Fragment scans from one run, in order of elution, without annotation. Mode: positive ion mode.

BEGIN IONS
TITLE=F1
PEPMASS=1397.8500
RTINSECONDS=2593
540.0396 33
632.4078 16
733.6299 18
764.2921 23
859.3954 29
915.5900 17
938.1152 15
1067.4098 30
1126.6405 29
1141.0396 26
1247.6841 21
1248.3564 17
1259.7146 27
1261.6594 18
1271.2860 16
1272.2085 30
1293.7607 15
1294.3947 28
1295.7039 74
1296.5354 22
1306.0615 19
1308.0820 49
1327.1389 21
1328.8766 40
1330.4464 31
1333.6279 22
1335.6689 18
1339.1404 21
1350.8878 46
1360.5004 20
1361.7128 100
1362.8271 46
1363.8264 39
1368.8323 31
1370.7069 18
1372.9404 42
END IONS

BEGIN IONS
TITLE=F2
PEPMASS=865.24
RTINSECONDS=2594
633.3799 100
634.3466 26
663.4307 12
665.2717 46
666.4861 9
728.6055 5
785.4627 5
796.6344 4
801.3561 47
802.3672 39
803.3406 40
END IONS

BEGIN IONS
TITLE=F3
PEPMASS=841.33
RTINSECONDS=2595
249.1905 10
323.1566 14
355.2383 4
607.3972 4
609.3231 100
610.4294 13
641.3882 41
642.3895 5
END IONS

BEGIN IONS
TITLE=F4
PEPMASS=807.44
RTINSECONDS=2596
341.1588 4
359.2075 32
360.2463 6
607.3729 100
608.4258 21
670.7028 6
738.7141 5
745.2894 12
746.3284 4
END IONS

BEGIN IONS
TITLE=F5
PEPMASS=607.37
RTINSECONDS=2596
303.1621 14
341.2715 6
359.2491 100
360.2403 10
361.2622 11
END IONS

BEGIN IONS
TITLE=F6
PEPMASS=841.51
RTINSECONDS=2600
249.1663 10
323.2031 13
355.2166 5
609.3340 100
610.4049 29
641.3484 44
642.4979 12
END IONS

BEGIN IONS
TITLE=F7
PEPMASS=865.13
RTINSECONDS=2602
249.0565 5
633.3578 100
634.5012 8
663.4443 9
664.4351 5
665.3783 33
682.7383 7
683.7077 5
728.6904 7
795.6843 4
796.6158 5
797.6288 4
801.3250 55
802.3245 34
803.3896 16
847.5020 5
END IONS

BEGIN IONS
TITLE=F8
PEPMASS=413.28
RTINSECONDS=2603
170.8874 9
188.9118 11
298.9805 5
301.1160 100
302.1244 16
END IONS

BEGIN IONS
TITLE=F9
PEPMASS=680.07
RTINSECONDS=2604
408.7936 16
428.6888 5
429.8531 4
430.7861 9
476.7373 6
477.4421 6
479.4191 27
480.3388 10
481.3525 8
496.9553 7
506.7848 6
542.6719 12
544.1365 14
544.8008 13
562.8751 5
566.9321 6
593.6348 8
594.7369 6
607.2975 4
610.6858 28
611.7018 14
612.8008 33
617.9227 6
621.5089 5
622.4781 7
623.2027 9
632.8643 17
633.9510 15
634.8609 4
660.3463 7
661.2679 24
663.2001 100
678.4393 9
END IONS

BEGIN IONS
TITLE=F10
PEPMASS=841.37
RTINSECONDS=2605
249.0764 10
323.1521 12
609.3416 100
610.4459 19
641.3586 38
642.3773 6
END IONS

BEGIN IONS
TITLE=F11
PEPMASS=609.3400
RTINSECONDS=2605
185.0831 5
203.1114 10
213.0030 7
231.1196 6
249.0938 100
269.2605 5
323.1321 66
END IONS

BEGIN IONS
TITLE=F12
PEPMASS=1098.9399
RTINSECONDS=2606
833.1873 60
846.8505 35
848.7286 40
849.8242 24
868.6833 32
895.8882 23
914.6039 36
915.7634 83
916.7781 100
927.3590 24
951.4696 37
961.5060 42
962.8418 58
972.8042 30
981.1680 40
997.3447 53
1004.2643 27
1007.4922 23
1024.4540 28
1029.1936 76
1029.8584 51
1030.6914 90
1031.6394 70
1041.5603 24
1047.7449 25
1051.8104 99
1054.1539 25
1063.4720 83
1065.3351 25
1066.2899 53
1069.1091 30
1071.4495 27
1077.2732 37
1079.8937 98
1080.8132 34
1081.5970 29
END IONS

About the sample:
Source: Ostreococcus marinus
Acquired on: LTQ XL
Preparation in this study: Total lipid extracts of phytoplankton cultures analysed by LC-MS on an LTQ XL in positive ion mode.
Method: LTQ XL, positive mode
Extract: total lipid extract
Study: Eukaryotic marine phytoplankton cultures total lipid extracts positive mode
